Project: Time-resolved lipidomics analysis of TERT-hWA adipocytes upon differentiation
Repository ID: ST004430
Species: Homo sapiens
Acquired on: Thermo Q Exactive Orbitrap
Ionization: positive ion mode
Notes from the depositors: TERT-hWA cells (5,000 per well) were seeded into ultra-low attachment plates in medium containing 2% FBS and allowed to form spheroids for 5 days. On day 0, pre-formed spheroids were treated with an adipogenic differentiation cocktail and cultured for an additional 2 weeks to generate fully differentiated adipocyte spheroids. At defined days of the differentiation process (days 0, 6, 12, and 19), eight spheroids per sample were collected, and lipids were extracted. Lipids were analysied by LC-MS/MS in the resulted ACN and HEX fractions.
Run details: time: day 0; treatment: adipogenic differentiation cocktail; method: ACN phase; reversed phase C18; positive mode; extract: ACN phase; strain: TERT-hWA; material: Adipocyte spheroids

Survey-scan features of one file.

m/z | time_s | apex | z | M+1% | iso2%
1032.773 | 1294 | 4.5e4 | - | - | -
495.834 | 1297 | 6.1e4 | - | - | -
309.284 | 1297 | 5.9e4 | - | - | -
464.294 | 1297 | 5.6e4 | - | - | -
702.537 | 1297 | 5.2e4 | - | - | -
265.105 | 1297 | 5.0e4 | - | - | -
300.114 | 1297 | 5.0e4 | - | - | -
310.200 | 1297 | 5.0e4 | - | - | -
286.165 | 1297 | 4.2e4 | - | - | -
750.794 | 1299 | 1.0e5 | - | - | -
368.292 | 1299 | 5.2e4 | - | - | -
274.189 | 1299 | 4.9e4 | - | - | -
421.889 | 1299 | 4.6e4 | - | - | -
276.217 | 1302 | 6.2e4 | - | - | -
429.319 | 1302 | 6.1e4 | - | - | -
344.186 | 1302 | 4.7e4 | - | - | -
672.778 | 1302 | 4.0e4 | - | - | -
305.245 | 1305 | 8.8e4 | - | - | -
353.194 | 1305 | 4.8e4 | - | - | -
384.347 | 1305 | 4.7e4 | - | - | -
385.293 | 1305 | 4.3e4 | - | - | -
269.074 | 1307 | 6.9e4 | - | - | -
252.217 | 1307 | 5.4e4 | - | - | -
665.461 | 1307 | 4.6e4 | - | - | -
855.742 | 1310 | 1.1e5 | 1 | 64 | -
850.786 | 1310 | 1.1e5 | - | - | -
845.801 | 1310 | 5.1e4 | - | - | -
399.200 | 1310 | 5.0e4 | - | - | -
407.279 | 1310 | 4.5e4 | - | - | -
348.202 | 1310 | 4.4e4 | - | - | -
284.222 | 1310 | 3.8e4 | - | - | -
964.786 | 1312 | 7.3e4 | - | - | -
283.175 | 1312 | 5.1e4 | - | - | -
954.758 | 1312 | 4.1e4 | - | - | -
355.173 | 1312 | 4.0e4 | - | - | -
538.146 | 1318 | 5.3e4 | - | - | -
635.880 | 1318 | 4.5e4 | - | - | -
267.269 | 1320 | 5.3e4 | - | - | -
304.212 | 1320 | 5.1e4 | - | - | -
606.788 | 1320 | 4.0e4 | - | - | -
514.876 | 1326 | 6.0e4 | - | - | -
351.178 | 1326 | 5.3e4 | - | - | -
824.769 | 1328 | 6.2e4 | - | - | -
319.285 | 1328 | 4.8e4 | - | - | -
339.178 | 1328 | 4.2e4 | - | - | -
321.240 | 1331 | 5.1e4 | - | - | -
344.035 | 1334 | 5.8e4 | - | - | -
316.212 | 1334 | 5.3e4 | - | - | -
803.544 | 1334 | 4.5e4 | - | - | -
753.614 | 1334 | 4.2e4 | - | - | -
638.657 | 1336 | 4.7e4 | - | - | -
349.237 | 1336 | 4.3e4 | - | - | -
604.791 | 1339 | 5.5e4 | - | - | -
367.210 | 1339 | 4.7e4 | - | - | -
268.155 | 1339 | 4.4e4 | - | - | -
287.962 | 1339 | 4.3e4 | - | - | -
341.267 | 1339 | 4.0e4 | - | - | -
310.200 | 1342 | 5.4e4 | - | - | -
305.172 | 1342 | 5.0e4 | - | - | -
322.223 | 1342 | 4.1e4 | - | - | -
820.778 | 1344 | 5.6e4 | - | - | -
308.940 | 1344 | 4.6e4 | - | - | -
534.863 | 1344 | 4.2e4 | - | - | -
408.332 | 1344 | 4.2e4 | - | - | -
833.243 | 1344 | 3.9e4 | - | - | -
408.231 | 1347 | 4.6e4 | - | - | -
267.232 | 1350 | 5.0e4 | - | - | -
709.516 | 1352 | 5.4e4 | - | - | -
830.808 | 1352 | 4.7e4 | - | - | -
672.778 | 1352 | 4.2e4 | - | - | -
407.280 | 1355 | 4.9e4 | - | - | -
334.223 | 1355 | 4.1e4 | - | - | -
684.804 | 1358 | 8.3e4 | - | - | -
709.826 | 1360 | 7.6e4 | - | - | -
560.423 | 1360 | 5.1e4 | - | - | -
563.371 | 1360 | 5.0e4 | - | - | -
594.602 | 1360 | 4.7e4 | - | - | -
909.790 | 1363 | 7.2e4 | - | - | -
344.035 | 1363 | 5.1e4 | - | - | -
279.194 | 1363 | 5.0e4 | - | - | -
353.230 | 1363 | 4.4e4 | - | - | -
1032.773 | 1363 | 4.3e4 | - | - | -
252.217 | 1365 | 5.4e4 | - | - | -
258.207 | 1368 | 5.4e4 | - | - | -
291.157 | 1368 | 4.3e4 | - | - | -
904.833 | 1371 | 7.3e4 | - | - | -
910.793 | 1371 | 4.7e4 | - | - | -
306.264 | 1371 | 4.3e4 | - | - | -
286.274 | 1373 | 5.3e4 | - | - | -
548.829 | 1376 | 1.2e5 | - | - | -
616.816 | 1376 | 9.8e4 | - | - | -
845.801 | 1376 | 5.3e4 | - | - | -
319.284 | 1376 | 5.0e4 | - | - | -
257.175 | 1376 | 4.4e4 | - | - | -
606.787 | 1376 | 4.2e4 | - | - | -
601.472 | 1379 | 5.4e4 | - | - | -
332.916 | 1379 | 5.3e4 | - | - | -
421.889 | 1381 | 5.4e4 | - | - | -
905.837 | 1381 | 4.7e4 | - | - | -
830.809 | 1381 | 4.1e4 | - | - | -
379.253 | 1384 | 6.3e4 | - | - | -
352.234 | 1384 | 5.9e4 | - | - | -
556.944 | 1384 | 5.6e4 | - | - | -
304.212 | 1384 | 4.6e4 | - | - | -
701.409 | 1384 | 4.5e4 | - | - | -
348.202 | 1384 | 4.3e4 | - | - | -
306.264 | 1389 | 4.4e4 | - | - | -
377.269 | 1389 | 4.2e4 | - | - | -
672.526 | 1392 | 5.1e4 | - | - | -
604.790 | 1392 | 4.9e4 | - | - | -
562.520 | 1395 | 6.2e4 | - | - | -
563.822 | 1395 | 5.4e4 | - | - | -
303.985 | 1395 | 5.1e4 | - | - | -
316.212 | 1395 | 4.4e4 | - | - | -
563.371 | 1397 | 4.6e4 | - | - | -
295.943 | 1397 | 4.4e4 | - | - | -
408.332 | 1403 | 4.6e4 | - | - | -
359.859 | 1405 | 4.4e4 | - | - | -
327.382 | 1408 | 5.4e4 | - | - | -
273.139 | 1408 | 5.2e4 | - | - | -
348.202 | 1408 | 5.0e4 | - | - | -
427.246 | 1408 | 4.6e4 | - | - | -
719.855 | 1410 | 9.0e4 | - | - | -
613.184 | 1410 | 5.8e4 | - | - | -
280.176 | 1410 | 4.3e4 | - | - | -
267.269 | 1413 | 4.5e4 | - | - | -
286.165 | 1416 | 4.8e4 | - | - | -
307.304 | 1418 | 5.7e4 | - | - | -
305.172 | 1418 | 4.6e4 | - | - | -
659.514 | 1418 | 4.5e4 | - | - | -
288.225 | 1421 | 6.8e4 | - | - | -
329.230 | 1421 | 4.9e4 | - | - | -
319.285 | 1421 | 4.6e4 | - | - | -
341.267 | 1421 | 4.4e4 | - | - | -
400.297 | 1424 | 5.5e4 | - | - | -
555.177 | 1424 | 4.8e4 | - | - | -
507.860 | 1424 | 4.7e4 | - | - | -
803.544 | 1424 | 4.4e4 | - | - | -
295.190 | 1426 | 5.8e4 | - | - | -
392.229 | 1426 | 5.4e4 | - | - | -
339.178 | 1429 | 5.4e4 | - | - | -
316.212 | 1432 | 6.0e4 | - | - | -
628.194 | 1432 | 5.3e4 | - | - | -
421.889 | 1432 | 4.9e4 | - | - | -
391.258 | 1432 | 4.7e4 | - | - | -
291.194 | 1432 | 4.5e4 | - | - | -
281.211 | 1434 | 4.6e4 | - | - | -
604.791 | 1434 | 4.5e4 | - | - | -
538.146 | 1437 | 6.0e4 | - | - | -
300.254 | 1437 | 5.8e4 | - | - | -
563.822 | 1437 | 5.3e4 | - | - | -
286.274 | 1437 | 4.4e4 | - | - | -
439.872 | 1440 | 5.1e4 | - | - | -
357.204 | 1440 | 4.7e4 | - | - | -
638.656 | 1440 | 4.6e4 | - | - | -
489.877 | 1440 | 4.4e4 | - | - | -
268.199 | 1440 | 4.1e4 | - | - | -
556.944 | 1442 | 4.6e4 | - | - | -
321.205 | 1445 | 5.6e4 | - | - | -
327.382 | 1445 | 5.5e4 | - | - | -
295.943 | 1445 | 5.1e4 | - | - | -
307.152 | 1445 | 4.8e4 | - | - | -
456.230 | 1448 | 5.3e4 | - | - | -
322.223 | 1448 | 5.0e4 | - | - | -
263.082 | 1450 | 4.6e4 | - | - | -
448.351 | 1453 | 5.7e4 | - | - | -
341.267 | 1453 | 5.4e4 | - | - | -
257.211 | 1453 | 4.7e4 | - | - | -
833.243 | 1453 | 4.7e4 | - | - | -
257.175 | 1453 | 4.6e4 | - | - | -
845.801 | 1453 | 4.2e4 | - | - | -
352.234 | 1455 | 5.2e4 | - | - | -
304.212 | 1455 | 5.1e4 | - | - | -
626.212 | 1461 | 6.5e4 | - | - | -
274.171 | 1461 | 5.6e4 | - | - | -
384.347 | 1463 | 4.5e4 | - | - | -
367.210 | 1463 | 4.4e4 | - | - | -
974.814 | 1466 | 5.3e4 | - | - | -
563.822 | 1466 | 5.0e4 | - | - | -
555.177 | 1466 | 4.9e4 | - | - | -
369.298 | 1466 | 4.9e4 | - | - | -
787.842 | 1469 | 5.7e4 | - | - | -
830.808 | 1469 | 5.2e4 | - | - | -
287.147 | 1469 | 4.0e4 | - | - | -
443.335 | 1471 | 1.0e5 | - | - | -
427.246 | 1471 | 5.6e4 | - | - | -
407.279 | 1471 | 5.3e4 | - | - | -
252.217 | 1471 | 4.7e4 | - | - | -
319.284 | 1471 | 4.4e4 | - | - | -
556.944 | 1474 | 5.7e4 | - | - | -
402.358 | 1474 | 4.8e4 | - | - | -
439.872 | 1477 | 6.1e4 | - | - | -
363.930 | 1479 | 1.0e5 | - | - | -
420.969 | 1479 | 7.8e4 | - | - | -
305.172 | 1479 | 5.3e4 | - | - | -
355.173 | 1479 | 5.0e4 | - | - | -
300.896 | 1482 | 4.9e4 | - | - | -
601.472 | 1482 | 4.8e4 | - | - | -
460.306 | 1482 | 4.4e4 | - | - | -
307.304 | 1482 | 4.0e4 | - | - | -
